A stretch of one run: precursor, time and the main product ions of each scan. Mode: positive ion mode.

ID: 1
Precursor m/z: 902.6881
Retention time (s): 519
184.073 [16]
293.210 [12]
549.483 [14]
575.500 [31]
577.443 [9]
603.457 [19]
605.473 [27]
611.464 [4]
629.473 [34]
631.489 [29]
815.695 [10]
867.701 [10]
876.688 [100]
885.711 [10]

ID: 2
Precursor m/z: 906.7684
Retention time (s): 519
575.500 [14]
577.511 [6]
603.457 [5]
605.473 [9]
615.489 [6]
629.474 [14]
631.488 [6]
815.694 [5]
853.715 [5]
871.726 [13]
876.689 [7]
885.711 [5]
902.713 [100]
906.760 [75]

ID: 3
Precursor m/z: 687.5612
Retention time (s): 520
250.252 [4]
262.251 [40]
264.267 [18]
280.260 [5]
282.279 [4]
284.293 [5]
340.355 [3]
369.349 [4]
588.597 [4]
606.611 [43]
612.605 [9]
624.622 [54]
630.613 [100]
648.622 [29]

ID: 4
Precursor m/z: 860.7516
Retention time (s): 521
261.219 [5]
369.349 [13]
545.448 [11]
547.467 [8]
571.469 [5]
597.484 [13]
606.613 [6]
624.621 [7]
630.612 [12]
722.604 [6]
799.672 [14]
825.691 [100]
834.593 [10]
834.706 [8]

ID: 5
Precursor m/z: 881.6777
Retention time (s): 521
261.220 [4]
369.351 [4]
545.453 [9]
547.469 [12]
571.467 [6]
597.484 [19]
630.615 [6]
722.606 [4]
799.675 [8]
807.680 [4]
825.691 [100]
834.591 [5]
860.723 [32]
881.679 [48]

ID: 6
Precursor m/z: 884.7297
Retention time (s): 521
545.455 [8]
547.465 [16]
571.467 [6]
573.483 [8]
595.471 [4]
597.481 [14]
630.613 [4]
799.676 [8]
825.691 [99]
834.599 [5]
849.688 [76]
860.724 [28]
881.677 [100]
884.717 [76]

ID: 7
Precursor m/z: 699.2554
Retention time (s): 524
147.116 [3]
161.131 [3]
264.268 [9]
295.226 [3]
369.350 [77]
370.354 [100]
371.356 [2]
492.461 [2]
600.605 [3]
618.614 [23]
636.625 [4]
646.561 [5]
664.570 [15]
699.251 [3]

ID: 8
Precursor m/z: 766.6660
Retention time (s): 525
88.113 [7]
147.116 [2]
161.132 [2]
243.210 [3]
259.240 [2]
293.210 [10]
311.221 [8]
369.350 [100]
644.628 [2]
658.604 [24]
668.652 [3]
679.560 [11]
696.585 [10]
766.661 [19]

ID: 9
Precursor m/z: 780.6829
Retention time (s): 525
184.073 [3]
233.228 [3]
293.208 [8]
311.220 [8]
369.349 [100]
644.629 [5]
650.638 [3]
658.607 [29]
668.653 [4]
679.562 [13]
696.591 [14]
766.570 [7]
766.664 [35]
780.674 [13]

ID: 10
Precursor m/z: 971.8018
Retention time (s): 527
577.516 [3]
578.520 [6]
589.478 [3]
590.480 [5]
615.493 [4]
616.498 [8]
748.612 [7]
854.722 [2]
872.735 [12]
878.693 [3]
904.748 [8]
907.693 [100]
907.768 [26]
971.792 [44]

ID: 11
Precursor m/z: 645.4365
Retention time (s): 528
250.253 [8]
252.264 [7]
264.266 [54]
265.275 [18]
282.281 [9]
297.152 [13]
353.207 [6]
369.354 [7]
563.429 [5]
618.615 [77]
619.497 [42]
619.619 [41]
643.387 [7]
645.439 [100]

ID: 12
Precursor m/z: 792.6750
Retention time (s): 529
88.113 [3]
184.072 [9]
703.556 [22]
727.557 [10]
727.637 [5]
739.627 [100]
763.606 [63]
792.671 [13]

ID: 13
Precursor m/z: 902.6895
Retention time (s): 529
184.073 [16]
293.210 [6]
575.500 [20]
577.515 [5]
603.459 [9]
605.473 [18]
629.474 [35]
631.489 [8]
739.629 [4]
763.613 [3]
815.695 [5]
829.709 [100]
867.700 [6]
885.708 [10]

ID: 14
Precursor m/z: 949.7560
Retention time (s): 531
573.479 [6]
575.498 [7]
577.514 [8]
601.514 [7]
603.532 [9]
613.478 [10]
631.479 [6]
639.491 [5]
851.706 [76]
852.685 [15]
886.742 [27]
895.730 [12]
930.767 [100]
949.754 [39]

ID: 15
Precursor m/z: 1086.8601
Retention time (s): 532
293.210 [5]
311.221 [7]
369.350 [28]
679.562 [9]
696.586 [13]
851.707 [20]
852.675 [4]
886.743 [9]
895.727 [4]
930.767 [30]
949.679 [4]
949.757 [20]
969.780 [100]
1086.856 [6]

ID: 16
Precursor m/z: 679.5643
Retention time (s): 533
252.266 [4]
264.267 [33]
278.282 [3]
282.276 [4]
293.209 [5]
369.349 [19]
383.312 [7]
551.492 [3]
602.625 [3]
614.617 [10]
632.629 [100]
650.641 [19]
656.577 [10]
656.644 [6]

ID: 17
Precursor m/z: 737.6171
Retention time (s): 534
59.063 [21]
88.112 [10]
264.268 [6]
333.201 [9]
369.350 [31]
370.353 [3]
371.357 [5]
614.624 [4]
632.628 [43]
650.638 [10]
656.570 [4]
701.540 [100]
724.616 [75]
737.612 [89]

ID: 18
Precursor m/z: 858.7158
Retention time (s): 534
184.072 [21]
277.214 [6]
547.468 [10]
561.448 [10]
613.476 [15]
632.627 [8]
701.541 [17]
724.613 [14]
737.614 [23]
737.743 [6]
786.595 [100]
823.671 [6]
841.687 [41]
858.712 [34]

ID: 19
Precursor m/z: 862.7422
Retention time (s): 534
277.215 [12]
547.468 [31]
549.484 [16]
561.449 [22]
613.475 [39]
701.539 [15]
724.616 [14]
737.612 [21]
786.595 [100]
823.671 [13]
827.703 [75]
841.682 [85]
858.708 [55]
862.734 [53]

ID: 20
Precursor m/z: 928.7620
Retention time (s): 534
575.499 [8]
595.470 [6]
597.483 [11]
599.498 [7]
601.513 [10]
603.526 [4]
629.472 [13]
631.488 [8]
877.722 [90]
893.716 [5]
906.766 [6]
911.724 [5]
912.743 [49]
928.761 [100]

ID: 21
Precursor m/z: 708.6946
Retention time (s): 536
59.063 [23]
383.313 [6]
409.327 [14]
411.344 [14]
435.343 [18]
575.498 [17]
577.511 [8]
579.529 [25]
607.560 [26]
620.624 [6]
632.628 [31]
638.639 [7]
682.592 [20]
708.691 [100]

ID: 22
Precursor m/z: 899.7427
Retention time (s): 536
708.689 [3]
856.734 [2]
878.698 [42]
891.697 [100]
899.734 [16]

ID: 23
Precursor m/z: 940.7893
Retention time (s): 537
573.487 [4]
575.498 [6]
599.498 [34]
601.517 [8]
621.483 [6]
877.719 [13]
878.692 [7]
891.702 [15]
899.739 [6]
901.721 [60]
905.743 [7]
917.713 [100]
936.744 [88]
940.785 [89]

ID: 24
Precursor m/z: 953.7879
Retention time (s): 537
59.063 [7]
599.499 [10]
601.511 [5]
621.482 [3]
877.716 [13]
878.691 [2]
891.701 [6]
901.722 [23]
905.743 [6]
917.711 [36]
936.744 [37]
940.691 [10]
940.785 [61]
953.780 [100]

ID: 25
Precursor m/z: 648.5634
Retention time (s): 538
149.022 [100]
161.093 [6]
167.034 [19]
191.069 [20]
203.106 [6]
209.080 [22]
279.159 [21]
391.284 [48]
413.262 [69]
441.276 [10]
473.399 [7]
475.298 [7]
492.404 [12]
648.568 [15]

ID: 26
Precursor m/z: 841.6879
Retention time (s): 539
184.072 [23]
600.506 [2]
648.459 [4]
672.621 [48]
732.622 [7]
751.758 [4]
760.580 [53]
828.691 [100]
841.690 [29]

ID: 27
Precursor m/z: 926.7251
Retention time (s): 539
261.220 [3]
571.469 [5]
573.485 [7]
575.499 [13]
597.483 [14]
599.500 [7]
828.684 [4]
835.711 [4]
841.694 [3]
853.722 [100]
867.702 [9]
884.726 [9]
888.755 [31]
909.712 [3]

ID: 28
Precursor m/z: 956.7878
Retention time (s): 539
573.482 [5]
575.501 [10]
597.483 [6]
599.498 [6]
603.533 [7]
853.721 [68]
867.699 [6]
884.724 [6]
888.756 [23]
891.712 [6]
909.709 [5]
921.749 [8]
926.747 [73]
956.794 [100]

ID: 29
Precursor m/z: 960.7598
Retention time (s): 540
575.500 [6]
577.517 [5]
597.486 [6]
599.497 [14]
603.530 [8]
623.501 [8]
639.495 [5]
853.720 [38]
888.756 [11]
921.744 [7]
925.721 [24]
926.747 [42]
956.794 [88]
960.773 [100]

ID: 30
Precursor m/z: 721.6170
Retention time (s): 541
59.063 [4]
341.207 [8]
369.350 [20]
370.352 [4]
550.485 [2]
647.451 [9]
669.557 [8]
704.586 [6]
709.548 [100]
709.614 [7]
709.694 [4]
721.613 [15]

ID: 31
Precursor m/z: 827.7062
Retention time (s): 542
184.072 [33]
369.354 [7]
370.354 [3]
599.501 [4]
647.452 [5]
669.554 [4]
704.590 [3]
709.549 [67]
709.621 [4]
709.692 [3]
721.616 [13]
745.618 [40]
784.578 [100]
827.704 [53]

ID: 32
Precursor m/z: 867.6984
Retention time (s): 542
184.073 [8]
598.490 [2]
611.462 [2]
709.551 [6]
745.618 [4]
784.580 [10]
827.704 [10]
854.711 [100]
867.702 [100]

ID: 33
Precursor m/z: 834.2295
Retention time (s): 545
184.072 [11]
355.067 [8]
356.068 [4]
357.066 [6]
523.469 [13]
537.447 [11]
547.468 [6]
561.447 [21]
575.499 [7]
589.478 [16]
775.515 [4]
799.674 [5]
817.685 [33]
834.234 [100]

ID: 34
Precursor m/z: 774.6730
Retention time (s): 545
88.113 [29]
167.056 [9]
184.073 [100]
185.078 [7]
225.043 [11]
239.092 [23]
240.095 [9]
241.093 [11]
295.102 [12]
296.098 [9]
297.101 [8]
299.061 [10]
369.120 [15]
371.120 [12]

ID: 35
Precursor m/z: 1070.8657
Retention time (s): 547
367.332 [10]
369.349 [28]
391.281 [4]
645.554 [18]
680.590 [7]
855.729 [4]
883.747 [5]
893.712 [7]
918.717 [100]
919.725 [2]
1070.857 [16]

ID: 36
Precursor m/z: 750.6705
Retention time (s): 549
88.113 [17]
317.207 [5]
367.335 [5]
369.349 [42]
370.353 [13]
371.357 [7]
645.556 [9]
646.646 [4]
671.578 [5]
680.617 [6]
685.548 [100]
708.540 [5]
708.619 [45]
750.665 [36]

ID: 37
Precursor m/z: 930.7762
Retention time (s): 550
577.513 [8]
597.484 [15]
599.499 [9]
601.515 [9]
603.530 [10]
629.472 [5]
631.489 [15]
633.503 [3]
861.726 [5]
879.738 [88]
895.726 [4]
913.738 [5]
914.772 [17]
930.779 [100]

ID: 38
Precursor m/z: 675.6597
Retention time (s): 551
360.351 [20]
369.350 [7]
640.625 [100]
647.455 [21]
647.571 [29]
675.660 [12]

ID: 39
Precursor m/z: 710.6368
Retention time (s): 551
360.350 [4]
367.334 [7]
369.350 [98]
411.343 [2]
437.358 [3]
521.454 [3]
640.624 [38]
647.457 [4]
647.570 [10]
671.570 [3]
675.661 [3]
688.569 [100]
692.630 [14]
710.636 [71]

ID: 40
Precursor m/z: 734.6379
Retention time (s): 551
147.117 [2]
161.132 [3]
367.333 [2]
369.351 [100]
575.501 [5]
695.570 [11]
711.565 [31]
711.634 [3]
716.626 [7]
730.608 [9]
734.637 [59]

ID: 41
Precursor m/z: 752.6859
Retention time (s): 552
88.113 [73]
184.073 [2]
369.349 [46]
461.360 [3]
575.503 [7]
671.565 [2]
695.573 [5]
711.564 [19]
716.628 [8]
730.604 [6]
734.568 [3]
734.637 [60]
747.633 [91]
752.684 [100]

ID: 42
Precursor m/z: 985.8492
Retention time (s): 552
599.500 [8]
601.515 [21]
623.494 [7]
625.514 [17]
752.677 [6]
899.758 [5]
917.708 [8]
919.727 [87]
927.738 [50]
934.718 [12]
934.797 [21]
945.736 [5]
962.762 [100]
985.844 [47]

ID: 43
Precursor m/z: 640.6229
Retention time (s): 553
149.023 [19]
167.032 [2]
191.069 [1]
209.081 [1]
279.158 [1]
281.282 [1]
367.334 [11]
391.281 [4]
638.571 [1]
640.626 [100]

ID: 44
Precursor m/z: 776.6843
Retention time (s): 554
88.113 [55]
303.230 [2]
367.222 [2]
369.349 [38]
370.353 [19]
576.503 [3]
671.570 [5]
672.575 [3]
706.598 [2]
717.637 [3]
723.633 [31]
735.562 [12]
735.641 [77]
776.685 [100]

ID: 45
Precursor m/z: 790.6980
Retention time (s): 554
102.128 [12]
184.073 [4]
369.350 [17]
370.352 [9]
671.569 [3]
717.635 [2]
723.630 [18]
735.564 [17]
735.641 [52]
776.685 [100]
790.691 [17]

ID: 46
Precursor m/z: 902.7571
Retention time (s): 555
549.483 [23]
561.447 [17]
587.464 [20]
589.495 [15]
615.494 [21]
723.635 [12]
735.563 [11]
735.641 [33]
776.684 [77]
790.697 [24]
843.699 [80]
860.725 [53]
867.736 [79]
902.752 [100]

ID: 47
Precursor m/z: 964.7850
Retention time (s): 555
285.220 [5]
575.496 [13]
577.516 [8]
601.513 [48]
603.530 [9]
621.481 [9]
623.499 [10]
647.498 [6]
867.737 [7]
902.747 [7]
903.737 [100]
929.751 [31]
938.774 [59]
964.784 [45]

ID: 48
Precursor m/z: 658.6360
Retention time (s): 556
147.115 [8]
161.131 [7]
175.147 [5]
203.180 [2]
215.178 [4]
243.212 [3]
287.270 [2]
360.349 [18]
369.349 [100]
386.372 [2]
640.622 [90]

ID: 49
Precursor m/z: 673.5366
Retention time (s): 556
135.116 [3]
147.115 [3]
161.131 [4]
243.209 [2]
303.227 [2]
304.232 [4]
305.236 [2]
360.349 [17]
368.337 [3]
369.349 [73]
370.353 [50]
371.356 [30]
638.607 [6]
640.623 [100]

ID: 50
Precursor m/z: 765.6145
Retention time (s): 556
167.068 [3]
243.209 [3]
257.222 [2]
259.240 [2]
367.333 [15]
369.349 [100]
385.306 [2]
647.568 [21]
664.598 [2]
682.619 [17]
727.539 [13]
727.655 [3]
765.611 [22]

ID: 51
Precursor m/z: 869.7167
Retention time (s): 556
277.215 [7]
367.331 [8]
369.348 [72]
575.498 [12]
577.515 [4]
587.461 [4]
589.476 [7]
613.477 [17]
647.569 [16]
682.614 [14]
727.536 [16]
765.607 [22]
765.685 [4]
869.713 [100]

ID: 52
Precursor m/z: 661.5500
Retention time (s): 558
135.117 [4]
147.114 [3]
161.131 [4]
163.073 [3]
219.171 [3]
229.193 [3]
275.200 [3]
293.208 [13]
360.349 [41]
365.313 [2]
369.350 [63]
383.330 [100]
643.658 [2]
661.558 [14]

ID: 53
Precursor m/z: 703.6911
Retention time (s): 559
147.116 [3]
161.131 [3]
175.147 [2]
243.210 [3]
293.210 [3]
311.220 [4]
369.349 [100]
679.560 [3]
680.616 [22]
696.586 [41]
703.687 [17]

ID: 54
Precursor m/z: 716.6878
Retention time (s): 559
59.063 [13]
184.073 [7]
287.274 [3]
293.208 [4]
311.221 [4]
369.348 [100]
640.620 [3]
679.553 [3]
680.617 [28]
696.586 [61]
703.541 [63]
703.688 [35]
703.729 [3]
716.680 [13]

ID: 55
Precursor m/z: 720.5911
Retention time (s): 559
184.072 [6]
243.210 [3]
311.218 [3]
335.219 [4]
369.348 [100]
383.364 [4]
679.554 [4]
680.615 [27]
685.552 [5]
696.586 [50]
703.546 [47]
703.691 [34]
716.685 [18]
720.590 [21]

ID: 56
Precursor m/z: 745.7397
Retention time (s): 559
88.113 [18]
369.350 [54]
437.359 [7]
439.376 [23]
463.375 [25]
575.501 [20]
680.616 [14]
696.587 [24]
703.545 [31]
703.693 [17]
716.689 [9]
720.593 [13]
736.638 [100]
745.741 [20]

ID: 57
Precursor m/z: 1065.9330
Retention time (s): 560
261.220 [7]
391.282 [27]
573.483 [19]
575.497 [6]
577.515 [25]
599.499 [27]
640.623 [14]
675.656 [6]
736.641 [15]
745.602 [6]
745.735 [6]
837.723 [9]
855.735 [100]
872.760 [67]

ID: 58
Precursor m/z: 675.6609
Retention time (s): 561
360.350 [45]
638.573 [2]
640.622 [100]
642.275 [3]
658.634 [4]
675.660 [20]

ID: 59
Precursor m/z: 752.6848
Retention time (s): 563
88.113 [23]
360.350 [9]
640.624 [43]
752.684 [100]

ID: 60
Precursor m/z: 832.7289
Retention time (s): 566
88.113 [29]
184.073 [42]
521.452 [100]
523.461 [20]
547.467 [17]
549.486 [43]
573.482 [44]
575.498 [83]
576.490 [10]
577.525 [10]
601.520 [83]
603.537 [25]
773.511 [22]
815.678 [9]

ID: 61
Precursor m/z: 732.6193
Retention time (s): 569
184.073 [2]
319.224 [14]
369.350 [44]
673.589 [7]
687.563 [100]
704.537 [3]
704.575 [3]
732.623 [9]

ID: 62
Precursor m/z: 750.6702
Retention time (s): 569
88.114 [16]
319.224 [1]
369.350 [3]
673.585 [1]
687.562 [11]
732.620 [2]
745.614 [4]
748.262 [1]
750.668 [100]

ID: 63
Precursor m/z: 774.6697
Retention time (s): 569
88.113 [7]
184.071 [6]
465.389 [4]
467.406 [3]
489.389 [7]
575.499 [9]
577.512 [3]
603.524 [3]
687.563 [4]
745.615 [3]
750.669 [100]
762.593 [14]
762.653 [34]
774.669 [28]

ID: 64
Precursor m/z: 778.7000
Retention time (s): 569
116.144 [3]
184.072 [5]
465.390 [3]
489.388 [7]
575.501 [8]
687.562 [4]
743.613 [6]
750.668 [100]
761.620 [4]
762.595 [17]
762.660 [33]
774.596 [4]
774.669 [42]
778.699 [9]

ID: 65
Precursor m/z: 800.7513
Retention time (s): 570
184.073 [12]
489.389 [4]
491.405 [11]
493.421 [7]
573.483 [5]
575.499 [5]
599.495 [4]
601.515 [7]
750.668 [8]
771.642 [5]
774.669 [4]
782.732 [8]
788.600 [17]
788.668 [100]

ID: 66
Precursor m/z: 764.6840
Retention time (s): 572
102.128 [9]
369.348 [1]
465.388 [3]
467.406 [9]
491.405 [7]
493.421 [8]
519.437 [9]
521.453 [5]
547.468 [9]
549.483 [1]
575.497 [6]
721.618 [24]
722.622 [45]
764.675 [100]

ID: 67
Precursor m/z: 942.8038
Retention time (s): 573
551.498 [5]
565.477 [6]
577.514 [14]
591.492 [13]
603.529 [7]
604.533 [5]
605.540 [8]
625.513 [9]
651.530 [7]
764.676 [7]
847.732 [4]
864.752 [27]
907.765 [89]
942.802 [100]

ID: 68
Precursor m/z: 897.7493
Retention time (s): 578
545.453 [3]
575.499 [3]
577.513 [21]
591.492 [28]
593.510 [4]
595.468 [3]
603.529 [11]
615.491 [4]
617.508 [31]
840.699 [15]
855.733 [5]
873.743 [17]
890.770 [100]
897.736 [90]

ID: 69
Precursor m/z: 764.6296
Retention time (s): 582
184.073 [17]
369.350 [18]
465.390 [12]
467.408 [28]
491.407 [42]
493.423 [8]
519.439 [15]
523.466 [7]
547.469 [12]
549.483 [11]
575.500 [22]
577.516 [28]
682.605 [6]
758.566 [100]

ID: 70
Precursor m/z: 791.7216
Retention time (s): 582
493.423 [98]
494.426 [56]
495.438 [92]
496.442 [55]
517.422 [100]
518.425 [59]
519.437 [46]
545.453 [100]
546.456 [64]
547.466 [42]
573.483 [79]
574.487 [58]
575.499 [67]
576.503 [50]

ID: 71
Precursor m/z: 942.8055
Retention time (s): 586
595.471 [13]
597.484 [37]
605.547 [77]
615.492 [30]
617.509 [24]
621.486 [23]
623.500 [32]
625.511 [19]
866.723 [12]
881.750 [13]
892.733 [98]
899.764 [57]
907.770 [96]
916.773 [100]

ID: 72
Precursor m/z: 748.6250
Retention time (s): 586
135.117 [3]
147.116 [3]
161.132 [4]
184.073 [3]
243.210 [2]
287.271 [2]
303.231 [6]
367.334 [6]
369.349 [100]
671.569 [19]
748.625 [43]

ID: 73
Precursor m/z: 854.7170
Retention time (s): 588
545.452 [41]
547.468 [46]
557.450 [4]
559.466 [6]
571.467 [8]
573.483 [7]
597.483 [48]
599.497 [10]
807.676 [3]
825.690 [15]
836.779 [4]
837.690 [5]
842.714 [50]
854.712 [100]

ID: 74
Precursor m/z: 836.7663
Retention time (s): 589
88.113 [29]
467.405 [10]
507.437 [18]
509.454 [13]
545.451 [16]
549.483 [12]
559.466 [12]
577.514 [26]
740.671 [27]
745.624 [31]
781.695 [10]
804.700 [100]
804.773 [17]
836.757 [97]

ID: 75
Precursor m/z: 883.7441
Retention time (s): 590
59.063 [10]
261.220 [4]
547.466 [3]
569.453 [4]
571.467 [75]
573.483 [76]
575.497 [4]
595.466 [10]
597.482 [59]
599.498 [19]
833.691 [5]
851.701 [37]
868.730 [100]
883.740 [98]

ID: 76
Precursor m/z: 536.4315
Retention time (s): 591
119.084 [4]
121.100 [3]
133.097 [5]
145.110 [4]
171.128 [4]
173.138 [3]
177.164 [4]
197.131 [2]
444.370 [19]
478.387 [100]
536.439 [23]

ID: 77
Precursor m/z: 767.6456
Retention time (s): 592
467.406 [47]
468.411 [26]
493.423 [100]
494.426 [63]
495.438 [39]
496.441 [22]
521.454 [68]
522.457 [46]
523.469 [28]
524.471 [18]
549.484 [38]
550.487 [28]
577.515 [31]
578.519 [27]

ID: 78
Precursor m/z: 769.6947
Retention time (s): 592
467.407 [12]
468.410 [13]
493.422 [22]
494.425 [35]
495.436 [9]
496.440 [14]
521.452 [14]
522.455 [25]
524.473 [11]
550.487 [14]
578.518 [14]
766.685 [16]
767.692 [100]
769.699 [16]

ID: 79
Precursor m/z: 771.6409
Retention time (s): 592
467.407 [6]
468.411 [8]
493.422 [10]
494.426 [16]
496.438 [8]
521.452 [8]
522.458 [13]
524.472 [6]
550.490 [9]
578.519 [8]
766.688 [9]
767.689 [58]
769.698 [15]
771.642 [100]

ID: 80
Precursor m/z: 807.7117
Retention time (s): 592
59.063 [3]
211.205 [3]
263.236 [3]
493.422 [25]
495.438 [84]
519.438 [60]
521.453 [35]
547.469 [100]
549.484 [21]
575.500 [61]
577.515 [3]
603.529 [4]
792.702 [35]
807.713 [13]

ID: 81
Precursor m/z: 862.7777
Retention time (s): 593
88.113 [29]
184.072 [4]
495.437 [10]
519.437 [9]
521.453 [4]
547.465 [16]
549.481 [4]
575.498 [26]
577.513 [4]
603.530 [5]
792.703 [7]
807.711 [6]
810.594 [29]
862.776 [100]

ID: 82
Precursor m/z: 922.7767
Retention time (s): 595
597.483 [2]
599.498 [3]
824.678 [2]
877.718 [1]
894.742 [4]
899.701 [72]
905.740 [2]
909.658 [2]
909.757 [69]
922.775 [100]

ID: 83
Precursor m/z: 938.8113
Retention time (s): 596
88.113 [14]
577.513 [2]
625.511 [3]
627.527 [3]
899.700 [37]
905.751 [2]
909.759 [31]
922.776 [100]
938.806 [85]

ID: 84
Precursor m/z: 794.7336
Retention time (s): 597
481.421 [29]
495.435 [35]
496.441 [21]
497.444 [20]
507.438 [20]
509.453 [30]
521.449 [48]
523.463 [21]
535.468 [25]
548.472 [22]
549.478 [37]
577.507 [26]
754.685 [39]
780.702 [100]

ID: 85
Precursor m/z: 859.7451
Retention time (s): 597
59.063 [15]
337.271 [3]
559.468 [22]
561.483 [17]
575.498 [8]
583.468 [3]
585.483 [2]
597.483 [14]
599.497 [19]
823.671 [8]
839.702 [11]
842.711 [22]
856.730 [99]
859.742 [100]

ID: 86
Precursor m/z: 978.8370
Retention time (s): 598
102.128 [2]
337.270 [2]
599.496 [5]
623.497 [19]
625.505 [3]
647.500 [6]
888.792 [4]
927.738 [7]
935.772 [4]
944.760 [100]
964.724 [3]
964.817 [30]
978.837 [7]

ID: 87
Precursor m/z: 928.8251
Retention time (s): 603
102.129 [18]
261.220 [4]
263.236 [3]
337.273 [3]
571.468 [13]
573.484 [100]
575.499 [76]
597.484 [69]
599.499 [40]
601.514 [7]
835.710 [4]
853.719 [15]
870.744 [6]
928.822 [82]

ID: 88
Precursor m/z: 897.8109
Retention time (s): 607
575.499 [12]
576.503 [21]
597.484 [27]
598.487 [53]
599.499 [57]
600.501 [92]
601.515 [32]
602.517 [59]
623.499 [7]
624.502 [17]
862.730 [10]
875.701 [46]
880.739 [100]
894.889 [7]

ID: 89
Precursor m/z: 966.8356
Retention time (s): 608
88.113 [20]
599.501 [3]
601.512 [5]
625.513 [4]
647.501 [2]
649.513 [2]
929.754 [3]
937.779 [4]
940.826 [9]
946.779 [43]
954.751 [7]
954.841 [47]
966.841 [100]

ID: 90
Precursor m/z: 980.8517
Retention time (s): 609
102.129 [8]
601.519 [2]
940.823 [5]
946.778 [20]
954.740 [3]
954.841 [22]
963.721 [4]
966.675 [3]
966.841 [100]
980.854 [29]

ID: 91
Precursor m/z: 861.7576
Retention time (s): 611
59.063 [9]
521.452 [10]
523.468 [32]
547.468 [36]
549.484 [9]
562.485 [2]
563.493 [2]
564.495 [2]
575.499 [34]
577.514 [4]
602.513 [2]
603.528 [3]
844.733 [1]
861.760 [100]

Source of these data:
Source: Homo sapiens
Sample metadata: material: plasma
Data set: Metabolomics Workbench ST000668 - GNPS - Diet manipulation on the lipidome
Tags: Metabolomics Workbench, ST000668, MS analysis
